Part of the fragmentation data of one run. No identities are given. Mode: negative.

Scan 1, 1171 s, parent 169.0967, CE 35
- big peaks, above 50% of base peak: 169.097
- small peaks, below 15%: 71.013, 85.027, 89.093, 125.096, 142.122

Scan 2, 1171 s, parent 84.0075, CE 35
- big peaks, above 50% of base peak: 50.835, 59.408, 63.704, 68.117, 76.903, 77.816

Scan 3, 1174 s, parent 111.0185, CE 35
- big peaks, above 50% of base peak: 111.019
- mid-size peaks, 15-50%: 53.225, 67.060

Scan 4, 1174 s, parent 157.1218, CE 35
- big peaks, above 50% of base peak: 157.122
- mid-size peaks, 15-50%: 74.992
- small peaks, below 15%: 56.994, 60.991, 75.993, 90.970, 113.059

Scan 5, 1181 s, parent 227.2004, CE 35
- big peaks, above 50% of base peak: 227.200
- small peaks, below 15%: 65.966, 76.933, 94.990, 143.906

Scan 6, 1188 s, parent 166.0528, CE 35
- big peaks, above 50% of base peak: 166.053
- mid-size peaks, 15-50%: 79.956
- small peaks, below 15%: 68.994, 80.964, 122.966, 140.976

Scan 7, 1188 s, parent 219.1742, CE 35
- big peaks, above 50% of base peak: 219.174
- small peaks, below 15%: 60.992, 94.991

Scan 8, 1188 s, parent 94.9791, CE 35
- big peaks, above 50% of base peak: 76.968, 94.979
- small peaks, below 15%: 58.970

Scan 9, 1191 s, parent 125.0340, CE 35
- big peaks, above 50% of base peak: 66.082, 101.132, 125.034

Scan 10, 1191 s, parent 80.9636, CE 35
- big peaks, above 50% of base peak: 80.964
- small peaks, below 15%: 63.059, 65.001

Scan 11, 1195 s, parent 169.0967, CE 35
- big peaks, above 50% of base peak: 169.097
- small peaks, below 15%: 71.012, 81.881, 94.991, 125.096, 137.000

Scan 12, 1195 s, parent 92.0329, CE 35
- big peaks, above 50% of base peak: 92.033
- mid-size peaks, 15-50%: 65.013, 73.010, 75.989

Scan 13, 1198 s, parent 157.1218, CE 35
- big peaks, above 50% of base peak: 74.992, 90.970, 157.122
- small peaks, below 15%: 56.994, 60.992, 75.993, 78.958, 113.059, 142.166

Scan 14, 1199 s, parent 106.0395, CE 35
- big peaks, above 50% of base peak: 106.039
- mid-size peaks, 15-50%: 64.897, 78.984, 87.924

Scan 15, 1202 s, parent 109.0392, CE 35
- big peaks, above 50% of base peak: 53.604, 59.747, 67.478

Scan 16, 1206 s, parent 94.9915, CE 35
- big peaks, above 50% of base peak: 76.968, 94.991
- small peaks, below 15%: 58.970, 77.968

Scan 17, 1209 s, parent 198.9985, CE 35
- big peaks, above 50% of base peak: 128.995
- mid-size peaks, 15-50%: 58.992, 68.994, 146.986
- small peaks, below 15%: 60.992, 78.957, 90.969, 108.920, 113.022, 130.991, 154.914, 154.958, 181.134

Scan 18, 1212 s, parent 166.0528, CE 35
- big peaks, above 50% of base peak: 166.053
- mid-size peaks, 15-50%: 79.956
- small peaks, below 15%: 56.994, 60.992, 68.994, 79.977, 80.964, 122.966, 140.977

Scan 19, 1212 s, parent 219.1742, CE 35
- big peaks, above 50% of base peak: 219.174
- small peaks, below 15%: 94.991

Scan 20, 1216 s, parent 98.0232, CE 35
- big peaks, above 50% of base peak: 98.023
- small peaks, below 15%: 52.380, 53.540, 54.676, 60.992, 65.428, 66.867, 68.994, 74.137, 94.716

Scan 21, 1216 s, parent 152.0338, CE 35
- big peaks, above 50% of base peak: 78.957, 152.033
- mid-size peaks, 15-50%: 122.036
- small peaks, below 15%: 66.891, 68.079, 70.889

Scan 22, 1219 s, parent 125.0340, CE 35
- big peaks, above 50% of base peak: 57.448, 60.813, 66.213, 80.264, 91.245, 93.192, 101.972, 125.033
- mid-size peaks, 15-50%: 50.131, 51.305

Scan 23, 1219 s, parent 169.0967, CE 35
- big peaks, above 50% of base peak: 169.097
- small peaks, below 15%: 68.013, 71.012, 94.991, 125.096, 142.122, 142.933, 155.075

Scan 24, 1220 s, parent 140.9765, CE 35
- big peaks, above 50% of base peak: 74.992
- small peaks, below 15%: 56.994, 60.992, 75.993, 122.966, 130.157

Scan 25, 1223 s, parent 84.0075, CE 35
- big peaks, above 50% of base peak: 51.376, 62.747, 68.264, 70.589

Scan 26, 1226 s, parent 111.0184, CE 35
- big peaks, above 50% of base peak: 111.019
- mid-size peaks, 15-50%: 52.594, 59.152, 77.132, 83.249, 91.243

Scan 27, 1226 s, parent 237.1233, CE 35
- big peaks, above 50% of base peak: 237.123
- mid-size peaks, 15-50%: 166.053, 193.133
- small peaks, below 15%: 59.012, 61.028, 75.896, 78.957, 117.116, 123.977, 129.055, 174.799, 218.924, 232.969

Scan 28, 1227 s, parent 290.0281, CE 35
- big peaks, above 50% of base peak: 166.053
- small peaks, below 15%: 60.932, 79.956, 89.875, 199.948

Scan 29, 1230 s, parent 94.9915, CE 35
- big peaks, above 50% of base peak: 76.968, 94.991
- small peaks, below 15%: 58.970

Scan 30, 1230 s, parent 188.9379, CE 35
- big peaks, above 50% of base peak: 56.994, 188.938
- small peaks, below 15%: 59.984, 68.989, 69.888, 82.973, 99.041, 111.951, 114.963, 146.144, 148.961, 162.958

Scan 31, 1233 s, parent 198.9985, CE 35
- big peaks, above 50% of base peak: 128.995
- mid-size peaks, 15-50%: 58.992, 68.994, 146.986
- small peaks, below 15%: 60.031, 78.957, 105.089, 154.958, 176.941

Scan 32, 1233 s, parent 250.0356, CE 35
- big peaks, above 50% of base peak: 166.053
- small peaks, below 15%: 79.956, 88.905, 93.032, 94.042, 94.917, 214.925

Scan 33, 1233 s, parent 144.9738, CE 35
- big peaks, above 50% of base peak: 56.994
- mid-size peaks, 15-50%: 100.984
- small peaks, below 15%: 58.070, 60.992, 61.987, 71.049, 83.049, 101.059

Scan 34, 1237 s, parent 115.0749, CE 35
- big peaks, above 50% of base peak: 71.012
- mid-size peaks, 15-50%: 71.049, 115.075
- small peaks, below 15%: 58.028, 59.012, 68.994, 72.016, 74.992, 95.944, 97.039

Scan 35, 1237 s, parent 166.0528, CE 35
- big peaks, above 50% of base peak: 166.053
- mid-size peaks, 15-50%: 79.956
- small peaks, below 15%: 60.992, 68.994, 80.964, 122.966, 140.976

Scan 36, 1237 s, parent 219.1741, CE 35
- big peaks, above 50% of base peak: 219.174
- small peaks, below 15%: 219.093, 219.130, 219.268

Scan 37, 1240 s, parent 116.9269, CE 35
- big peaks, above 50% of base peak: 60.992, 116.927
- mid-size peaks, 15-50%: 72.968, 73.028, 99.924
- small peaks, below 15%: 59.012, 74.992, 87.117

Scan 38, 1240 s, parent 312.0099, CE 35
- big peaks, above 50% of base peak: 166.053
- small peaks, below 15%: 79.956, 81.065, 159.854

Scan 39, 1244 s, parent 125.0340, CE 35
- big peaks, above 50% of base peak: 55.128, 62.379, 79.753, 125.035

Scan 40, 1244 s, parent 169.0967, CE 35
- big peaks, above 50% of base peak: 169.097
- small peaks, below 15%: 65.059, 125.096, 134.998, 159.937

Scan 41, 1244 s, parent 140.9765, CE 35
- big peaks, above 50% of base peak: 74.992
- small peaks, below 15%: 56.994, 60.992, 68.963, 75.993, 96.987, 122.966

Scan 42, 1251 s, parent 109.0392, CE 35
- big peaks, above 50% of base peak: 77.516, 88.596, 91.244

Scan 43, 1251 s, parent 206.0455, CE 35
- big peaks, above 50% of base peak: 166.053
- small peaks, below 15%: 56.994, 59.938, 74.992, 79.956, 126.121, 129.000, 140.964, 162.959, 188.938

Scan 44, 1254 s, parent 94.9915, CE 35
- big peaks, above 50% of base peak: 76.968, 94.991
- small peaks, below 15%: 58.970, 76.948

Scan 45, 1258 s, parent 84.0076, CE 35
- big peaks, above 50% of base peak: 57.283, 58.141, 69.454, 78.684, 80.214

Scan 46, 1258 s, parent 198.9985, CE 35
- big peaks, above 50% of base peak: 128.995
- mid-size peaks, 15-50%: 58.992, 68.994
- small peaks, below 15%: 50.937, 51.022, 78.957, 83.109, 145.896, 146.986, 154.946, 154.958, 176.941, 190.984

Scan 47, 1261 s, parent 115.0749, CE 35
- big peaks, above 50% of base peak: 71.012, 115.075
- mid-size peaks, 15-50%: 68.994, 71.049, 74.992
- small peaks, below 15%: 59.012

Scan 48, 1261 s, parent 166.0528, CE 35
- big peaks, above 50% of base peak: 166.053
- mid-size peaks, 15-50%: 79.956
- small peaks, below 15%: 60.992, 68.994, 79.976, 80.964, 122.966, 140.976

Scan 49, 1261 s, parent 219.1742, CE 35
- big peaks, above 50% of base peak: 219.174
- small peaks, below 15%: 78.957, 94.992

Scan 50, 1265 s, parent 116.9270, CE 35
- big peaks, above 50% of base peak: 116.927
- mid-size peaks, 15-50%: 60.992, 72.968, 73.028
- small peaks, below 15%: 59.012, 71.049, 74.992, 91.956, 99.007, 99.924

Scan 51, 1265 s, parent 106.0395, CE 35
- big peaks, above 50% of base peak: 106.040
- mid-size peaks, 15-50%: 65.013
- small peaks, below 15%: 60.991, 63.961, 64.018, 83.110, 91.061, 103.919

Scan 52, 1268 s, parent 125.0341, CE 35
- big peaks, above 50% of base peak: 50.213, 52.211, 53.647, 62.870, 91.244, 93.145, 108.710, 125.033

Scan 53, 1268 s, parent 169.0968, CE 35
- big peaks, above 50% of base peak: 169.097
- small peaks, below 15%: 71.012, 94.992, 142.122

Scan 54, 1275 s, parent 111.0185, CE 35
- big peaks, above 50% of base peak: 111.018
- mid-size peaks, 15-50%: 55.912, 68.013, 78.076

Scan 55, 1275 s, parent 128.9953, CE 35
- big peaks, above 50% of base peak: 58.992, 68.994, 128.995
- small peaks, below 15%: 59.013, 85.028, 110.960

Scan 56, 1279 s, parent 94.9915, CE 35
- big peaks, above 50% of base peak: 76.968, 94.991
- small peaks, below 15%: 58.970

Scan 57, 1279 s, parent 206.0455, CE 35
- big peaks, above 50% of base peak: 166.053
- small peaks, below 15%: 50.945, 51.040, 56.994, 74.992, 79.956, 84.072, 140.963, 161.007, 162.959, 188.938

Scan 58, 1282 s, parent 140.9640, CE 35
- big peaks, above 50% of base peak: 74.992
- small peaks, below 15%: 56.994, 75.993, 82.028, 88.894, 98.916, 122.966, 140.964

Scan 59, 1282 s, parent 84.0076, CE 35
- big peaks, above 50% of base peak: 50.731, 52.548, 56.764, 63.995

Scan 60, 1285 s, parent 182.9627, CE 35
- big peaks, above 50% of base peak: 112.960
- small peaks, below 15%: 61.967, 68.994, 76.990, 83.047, 112.984

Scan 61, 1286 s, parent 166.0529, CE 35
- big peaks, above 50% of base peak: 166.053
- mid-size peaks, 15-50%: 79.956
- small peaks, below 15%: 60.992, 68.994, 79.934, 80.964, 122.966, 140.977

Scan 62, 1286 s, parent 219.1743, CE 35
- big peaks, above 50% of base peak: 219.174
- small peaks, below 15%: 219.075, 219.098, 219.218, 219.263

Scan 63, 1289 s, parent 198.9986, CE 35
- big peaks, above 50% of base peak: 128.995
- mid-size peaks, 15-50%: 58.992, 68.994, 78.957, 146.986
- small peaks, below 15%: 54.952, 78.894, 90.969, 130.991, 132.983, 154.958, 176.939

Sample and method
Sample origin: Mus musculus
Acquired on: Thermo Q Exactive Orbitrap
Study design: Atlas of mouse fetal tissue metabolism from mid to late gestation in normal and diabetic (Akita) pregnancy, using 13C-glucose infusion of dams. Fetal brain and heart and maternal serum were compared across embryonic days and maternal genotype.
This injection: health: diabetic pregnancy (hyperglycemic); time: embryonic day 12; material: fetal heart; treatment: 13C-glucose infusion of dam for 3 hours; genotype: Akita diabetic dam
Dataset: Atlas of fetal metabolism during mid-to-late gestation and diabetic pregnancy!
